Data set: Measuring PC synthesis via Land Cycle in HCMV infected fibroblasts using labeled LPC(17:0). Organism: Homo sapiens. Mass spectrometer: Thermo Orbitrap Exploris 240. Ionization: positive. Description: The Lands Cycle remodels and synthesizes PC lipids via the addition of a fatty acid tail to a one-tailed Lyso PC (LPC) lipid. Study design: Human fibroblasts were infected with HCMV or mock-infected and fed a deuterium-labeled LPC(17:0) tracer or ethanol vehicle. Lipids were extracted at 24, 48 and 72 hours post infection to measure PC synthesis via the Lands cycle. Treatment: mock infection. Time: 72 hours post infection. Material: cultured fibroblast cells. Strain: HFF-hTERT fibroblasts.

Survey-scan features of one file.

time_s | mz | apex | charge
332 | 274.982 | 9.7e4 | -
332 | 356.212 | 7.6e4 | -
332 | 710.447 | 7.8e5 | 1
332 | 535.254 | 3.2e5 | 1
332 | 631.309 | 1.9e5 | 1
332 | 337.271 | 1.8e5 | 1
332 | 487.447 | 1.6e5 | 1
332 | 441.298 | 9.1e4 | -
332 | 264.998 | 8.6e4 | -
332 | 609.327 | 8.3e4 | -
332 | 454.324 | 8.1e4 | -
332 | 309.278 | 6.7e4 | -
332 | 572.452 | 6.5e4 | -
333 | 397.292 | 3.2e5 | 1
333 | 317.305 | 3.0e5 | 1
333 | 454.389 | 8.9e4 | -
334 | 303.208 | 6.5e4 | -
334 | 385.415 | 3.1e5 | 1
334 | 696.432 | 2.5e5 | 1
334 | 476.431 | 1.9e5 | -
334 | 550.410 | 1.2e5 | -
334 | 530.421 | 1.2e5 | -
334 | 392.337 | 1.1e5 | -
334 | 327.174 | 7.5e4 | -
334 | 701.526 | 6.7e4 | -
335 | 589.564 | 3.5e5 | 1
335 | 363.251 | 3.1e5 | -
335 | 442.389 | 2.7e5 | -
335 | 341.269 | 1.9e5 | -
335 | 539.551 | 1.6e5 | 1
335 | 693.614 | 1.2e5 | -
335 | 706.501 | 1.1e5 | -
335 | 315.232 | 1.0e5 | -
335 | 696.517 | 7.8e4 | -
335 | 677.457 | 7.1e4 | -
335 | 748.513 | 6.6e4 | -
335 | 274.274 | 6.0e4 | -
336 | 342.337 | 1.9e5 | 1
336 | 431.170 | 1.7e5 | -
336 | 226.253 | 1.4e5 | -
336 | 363.182 | 1.3e5 | -
336 | 427.173 | 1.0e5 | -
336 | 613.183 | 1.0e5 | -
336 | 395.226 | 9.7e4 | -
336 | 791.562 | 7.9e4 | -
336 | 746.495 | 7.9e4 | -
336 | 355.252 | 2.1e5 | -
336 | 377.215 | 1.0e5 | -
336 | 499.157 | 8.4e4 | -
336 | 708.517 | 7.6e4 | -
337 | 724.513 | 2.9e5 | -
338 | 365.303 | 7.3e5 | -
338 | 406.298 | 7.3e5 | -
338 | 692.486 | 7.0e5 | 1
338 | 664.585 | 5.8e5 | 1
338 | 1072.677 | 4.6e5 | 1
338 | 1107.934 | 4.5e5 | -
338 | 1080.920 | 4.3e5 | 1
338 | 719.578 | 2.6e5 | -
338 | 728.640 | 2.0e5 | -
338 | 552.402 | 1.8e5 | -
338 | 792.574 | 1.4e5 | -
338 | 714.515 | 1.2e5 | -
338 | 539.321 | 1.2e5 | -
338 | 1108.932 | 9.3e5 | -
338 | 773.588 | 9.2e5 | 1
338 | 446.345 | 3.8e5 | -
338 | 768.577 | 2.8e5 | -
338 | 971.557 | 1.8e5 | -
338 | 479.320 | 1.7e5 | -
338 | 630.421 | 1.7e5 | -
338 | 813.583 | 1.7e5 | -
338 | 1179.876 | 1.3e5 | -
338 | 812.588 | 1.2e5 | -
339 | 784.683 | 8.1e5 | -
339 | 714.624 | 7.2e5 | 1
339 | 397.272 | 6.4e5 | -
339 | 768.632 | 5.4e5 | -
339 | 764.606 | 5.4e5 | -
339 | 343.321 | 4.2e5 | -
339 | 368.425 | 4.0e5 | -
339 | 441.338 | 3.7e5 | -
339 | 726.641 | 3.5e5 | -
339 | 398.363 | 2.8e5 | -
339 | 417.357 | 2.8e5 | -
339 | 653.502 | 2.7e5 | -
339 | 429.319 | 2.5e5 | -
339 | 445.389 | 2.5e5 | -
339 | 744.516 | 2.4e5 | -
339 | 972.561 | 2.0e5 | -
339 | 423.308 | 2.0e5 | -
339 | 713.626 | 2.0e5 | -
339 | 642.566 | 1.6e5 | -
339 | 805.615 | 1.4e5 | -
339 | 249.258 | 5.2e5 | -
339 | 424.308 | 5.2e5 | -
339 | 993.539 | 4.7e5 | 1
339 | 783.613 | 4.5e5 | 1
339 | 791.599 | 4.2e5 | 1
339 | 763.565 | 4.2e5 | -
339 | 384.316 | 3.9e5 | -
339 | 418.389 | 3.6e5 | -
339 | 399.328 | 3.5e5 | -
339 | 421.309 | 3.4e5 | -
339 | 415.358 | 3.2e5 | -
339 | 688.499 | 3.0e5 | -
339 | 327.326 | 3.0e5 | -
339 | 345.336 | 2.7e5 | -
339 | 807.594 | 2.5e5 | -
339 | 528.479 | 2.1e5 | -
339 | 732.517 | 1.9e5 | -
339 | 418.353 | 1.7e5 | -
339 | 495.307 | 1.5e5 | -
339 | 445.349 | 1.4e5 | -
339 | 760.514 | 1.2e5 | -
340 | 451.300 | 8.6e5 | 1
340 | 443.268 | 7.6e5 | 1
340 | 801.577 | 6.6e5 | -
340 | 734.533 | 5.7e5 | -
340 | 718.501 | 5.3e5 | 1
340 | 436.269 | 5.0e5 | 1
340 | 707.598 | 4.8e5 | 1
340 | 1113.887 | 4.8e5 | -
340 | 450.304 | 4.5e5 | -
340 | 578.418 | 4.1e5 | 1
340 | 811.718 | 3.9e5 | -
340 | 1472.196 | 3.8e5 | -
340 | 725.611 | 3.6e5 | -
340 | 299.295 | 3.2e5 | -
340 | 809.610 | 3.0e5 | 1
340 | 467.351 | 2.6e5 | -
340 | 428.280 | 2.4e5 | -
340 | 384.327 | 1.9e5 | -
340 | 500.448 | 1.8e5 | -
340 | 453.320 | 1.8e5 | -
340 | 313.330 | 1.5e5 | -
340 | 625.237 | 1.4e5 | -
340 | 991.594 | 1.2e5 | -
341 | 486.432 | 9.2e5 | 1
341 | 707.397 | 8.6e5 | 1
341 | 769.574 | 8.4e5 | 1
341 | 744.489 | 5.1e5 | 1
341 | 443.389 | 4.9e5 | -
341 | 720.517 | 4.3e5 | 1
341 | 785.687 | 3.8e5 | -
341 | 469.311 | 3.5e5 | -
341 | 446.420 | 3.4e5 | -
341 | 750.528 | 3.1e5 | 1
341 | 499.217 | 3.0e5 | -
341 | 449.341 | 2.9e5 | -
341 | 511.255 | 2.9e5 | -
341 | 423.268 | 2.8e5 | -
341 | 568.457 | 2.4e5 | -
341 | 485.436 | 2.1e5 | -
341 | 1065.706 | 2.1e5 | -
341 | 758.504 | 1.9e5 | -
341 | 393.264 | 1.6e5 | -
341 | 466.274 | 1.5e5 | -
341 | 762.527 | 1.4e5 | -
341 | 310.311 | 6.5e5 | 1
341 | 449.285 | 4.7e5 | -
341 | 847.627 | 2.6e5 | -
341 | 465.250 | 2.5e5 | -
341 | 770.533 | 2.2e5 | -
341 | 468.315 | 2.0e5 | -
341 | 419.353 | 1.6e5 | -
342 | 429.276 | 7.0e5 | 1
343 | 467.337 | 3.9e5 | 1
343 | 772.577 | 3.0e5 | -
343 | 489.319 | 2.6e5 | -
343 | 798.719 | 1.7e5 | -
343 | 447.348 | 7.0e4 | -
343 | 702.214 | 2.3e5 | 1
343 | 423.214 | 2.1e5 | -
343 | 298.310 | 1.8e5 | -
343 | 586.468 | 1.4e5 | -
343 | 678.586 | 9.0e4 | -
343 | 495.307 | 6.3e4 | -
343 | 396.332 | 6.2e4 | -
344 | 722.533 | 5.4e5 | 1
344 | 1125.689 | 2.4e5 | 1
344 | 507.329 | 2.0e5 | -
344 | 363.253 | 7.0e4 | -
344 | 825.676 | 1.4e5 | -
344 | 1147.670 | 1.1e5 | 1
345 | 407.277 | 1.6e5 | -
345 | 385.295 | 1.4e5 | 1
346 | 486.415 | 1.8e5 | -
346 | 306.277 | 1.5e5 | -
346 | 394.346 | 9.2e4 | -
346 | 604.433 | 8.5e4 | 1
347 | 441.355 | 2.3e5 | 1
347 | 494.360 | 1.7e5 | 1
347 | 622.445 | 1.5e5 | 1
347 | 502.462 | 9.8e4 | 1
347 | 419.373 | 7.7e4 | -
348 | 423.323 | 4.4e5 | 1
348 | 883.719 | 1.0e5 | 1
348 | 400.415 | 6.2e4 | -
348 | 706.502 | 1.7e5 | 1
348 | 331.321 | 6.2e4 | -
349 | 336.326 | 1.1e5 | -
349 | 1173.686 | 6.5e4 | 1
349 | 1151.704 | 9.9e4 | 1
349 | 691.539 | 6.6e4 | -
350 | 325.310 | 2.7e5 | 1
350 | 480.441 | 1.0e5 | 1
350 | 412.319 | 8.6e4 | -
350 | 347.292 | 6.0e4 | -
351 | 240.269 | 5.0e5 | 1
351 | 417.274 | 2.5e5 | 1
351 | 342.337 | 1.3e5 | -
351 | 426.431 | 8.5e4 | -
351 | 423.308 | 8.0e4 | -
351 | 307.300 | 7.9e4 | -
351 | 311.295 | 7.8e4 | -
351 | 941.761 | 6.9e4 | -
351 | 768.516 | 6.3e4 | -
351 | 648.460 | 4.1e5 | -
351 | 383.316 | 2.1e5 | -
351 | 496.412 | 1.9e5 | 1
351 | 395.313 | 1.5e5 | -
351 | 820.605 | 8.2e4 | -
352 | 1139.705 | 1.3e5 | 1
352 | 373.331 | 8.0e4 | -
352 | 759.537 | 7.8e4 | -
352 | 355.321 | 6.5e4 | -
353 | 503.334 | 3.2e5 | 1
353 | 582.473 | 2.0e5 | 1
353 | 407.279 | 1.6e5 | -
353 | 741.468 | 1.5e5 | 1
353 | 288.922 | 8.8e4 | -
353 | 525.316 | 8.0e4 | -
353 | 719.485 | 7.6e4 | -
353 | 481.352 | 2.8e5 | 1
353 | 1372.795 | 1.7e5 | 1
353 | 495.383 | 1.7e5 | 1
353 | 736.513 | 1.1e5 | 1
353 | 474.379 | 7.0e4 | -
353 | 763.450 | 6.1e4 | -
354 | 736.549 | 2.7e5 | 1
354 | 649.463 | 1.5e5 | -
354 | 467.352 | 7.4e4 | -
355 | 722.533 | 9.0e5 | 1
355 | 298.310 | 9.0e5 | 1
355 | 261.148 | 2.9e5 | -
355 | 630.450 | 1.6e5 | 1
355 | 600.484 | 1.1e5 | -
355 | 778.558 | 6.3e4 | 1
355 | 522.428 | 6.2e4 | -
355 | 326.342 | 6.0e4 | -
355 | 1191.697 | 5.8e5 | 1
355 | 429.240 | 2.9e5 | 1
355 | 521.345 | 2.0e5 | -
355 | 443.290 | 1.3e5 | -
355 | 1199.725 | 7.4e4 | -
355 | 1207.663 | 7.0e4 | -
355 | 636.461 | 6.4e4 | -
355 | 422.326 | 6.1e4 | -
356 | 464.373 | 7.7e5 | 1
356 | 798.589 | 6.2e5 | 1
356 | 435.322 | 5.3e5 | 1
356 | 490.389 | 2.0e5 | 1
356 | 807.554 | 1.3e5 | -
356 | 1213.679 | 1.2e5 | 1
356 | 833.568 | 8.0e4 | -
356 | 473.440 | 7.4e4 | -
356 | 822.563 | 7.2e4 | -
356 | 371.316 | 9.2e5 | 1
356 | 746.533 | 5.3e5 | 1
356 | 700.886 | 2.6e5 | 2
356 | 266.284 | 2.5e5 | 1
356 | 476.394 | 1.8e5 | -
356 | 560.489 | 1.1e5 | -
356 | 448.269 | 8.7e4 | -
356 | 750.599 | 8.6e4 | 1
356 | 436.342 | 8.6e4 | -
356 | 542.426 | 8.3e4 | -
356 | 572.437 | 7.7e4 | -
356 | 440.358 | 7.6e4 | -
356 | 538.387 | 7.1e4 | -
356 | 828.538 | 6.9e4 | -
356 | 734.567 | 6.7e4 | -
356 | 586.452 | 6.4e4 | -
357 | 1356.800 | 7.5e5 | 1
357 | 1378.782 | 5.5e5 | 1
357 | 711.877 | 1.8e5 | 2
357 | 438.334 | 9.8e4 | 1
357 | 613.183 | 9.0e4 | -
357 | 815.604 | 7.8e4 | -
357 | 537.166 | 7.7e4 | -
357 | 817.578 | 7.4e4 | -
357 | 521.456 | 7.3e4 | -
357 | 693.554 | 7.0e4 | -
357 | 458.420 | 6.9e4 | -
358 | 674.476 | 7.5e5 | 1
358 | 762.564 | 5.5e5 | 1
358 | 1373.828 | 3.5e5 | 1
358 | 401.341 | 3.4e5 | 1
358 | 810.527 | 3.1e5 | 1
358 | 472.436 | 2.5e5 | -
358 | 504.462 | 2.1e5 | -
358 | 752.570 | 1.4e5 | -
358 | 425.324 | 1.4e5 | -
358 | 414.431 | 1.3e5 | -
358 | 502.462 | 1.3e5 | -
358 | 757.596 | 1.1e5 | -
358 | 758.569 | 9.0e4 | 1
358 | 814.603 | 9.0e4 | -
358 | 819.560 | 6.6e4 | -
358 | 694.502 | 6.4e4 | -
358 | 462.201 | 6.1e4 | -
358 | 367.318 | 7.3e5 | 1
358 | 345.336 | 3.9e5 | 1
358 | 776.233 | 2.4e5 | 1
358 | 815.483 | 2.0e5 | 1
358 | 369.352 | 1.6e5 | -
358 | 508.188 | 1.4e5 | 1
358 | 383.331 | 1.3e5 | -
358 | 680.523 | 9.8e4 | -
358 | 420.369 | 9.2e4 | -
358 | 259.190 | 8.0e4 | -
358 | 277.180 | 7.4e4 | -
358 | 365.303 | 7.0e4 | -
358 | 370.355 | 6.5e4 | -
358 | 494.457 | 6.2e4 | -
358 | 251.164 | 6.2e4 | -
359 | 571.397 | 4.7e5 | 1
359 | 566.441 | 1.9e5 | 1
359 | 564.402 | 1.5e5 | -
359 | 417.274 | 7.7e4 | -
359 | 716.525 | 7.7e4 | -
359 | 795.667 | 6.8e4 | -
359 | 642.210 | 6.7e4 | -
359 | 402.357 | 6.6e4 | -
359 | 691.475 | 6.3e4 | -
360 | 767.483 | 1.8e5 | 1
360 | 610.337 | 1.3e5 | 2
360 | 580.433 | 9.9e4 | 1
360 | 1186.692 | 9.5e4 | 2
360 | 676.482 | 7.4e4 | -
360 | 1184.691 | 6.1e4 | -
360 | 586.384 | 6.0e4 | -
360 | 1197.683 | 6.4e5 | 1
360 | 647.512 | 3.1e5 | 1
360 | 1201.698 | 2.5e5 | 1
360 | 599.346 | 2.4e5 | 2
360 | 762.528 | 2.3e5 | 1
360 | 1179.717 | 1.9e5 | -
360 | 1176.202 | 1.7e5 | -
360 | 1170.750 | 1.6e5 | -
360 | 1219.710 | 1.4e5 | 1
360 | 764.577 | 1.3e5 | -
360 | 1165.213 | 1.2e5 | -
360 | 700.572 | 1.0e5 | 1
360 | 596.337 | 9.5e4 | 2
360 | 1135.710 | 7.5e4 | -
360 | 745.500 | 7.2e4 | 1
360 | 730.501 | 6.9e4 | -
361 | 540.426 | 6.0e5 | 1
361 | 772.549 | 4.1e5 | -
361 | 1191.665 | 2.4e5 | 1
361 | 1171.737 | 1.7e5 | 1
361 | 607.328 | 1.2e5 | 2
361 | 1259.656 | 8.7e4 | 1
361 | 771.536 | 8.4e4 | -
361 | 209.190 | 7.1e4 | -
361 | 520.509 | 6.2e4 | -
361 | 751.568 | 4.9e5 | -
361 | 824.528 | 3.2e5 | 1
361 | 547.472 | 2.8e5 | 1
361 | 829.484 | 2.7e5 | 1
361 | 752.508 | 1.2e5 | 1
361 | 1223.680 | 9.8e4 | -
361 | 851.466 | 9.1e4 | -
361 | 663.479 | 8.4e4 | -
362 | 807.502 | 1.7e5 | 1
362 | 761.552 | 1.5e5 | -
362 | 793.578 | 1.1e5 | -
362 | 429.089 | 8.5e4 | -
362 | 853.709 | 8.0e4 | 1
362 | 734.566 | 6.3e4 | -
362 | 808.552 | 6.3e4 | -
363 | 996.646 | 2.7e5 | 1
363 | 1018.628 | 1.4e5 | 1
363 | 962.678 | 1.2e5 | 1
363 | 490.316 | 1.1e5 | -
363 | 488.467 | 1.0e5 | -
363 | 527.188 | 6.6e4 | -
363 | 387.347 | 7.1e5 | 1
363 | 606.449 | 6.9e5 | 1
363 | 369.336 | 6.8e5 | 1
363 | 404.373 | 2.2e5 | -
363 | 391.213 | 1.8e5 | -
363 | 662.476 | 1.8e5 | -
363 | 885.547 | 1.3e5 | -
363 | 459.201 | 1.3e5 | -
363 | 430.369 | 1.1e5 | -
363 | 796.614 | 1.1e5 | -
363 | 890.502 | 7.7e4 | -
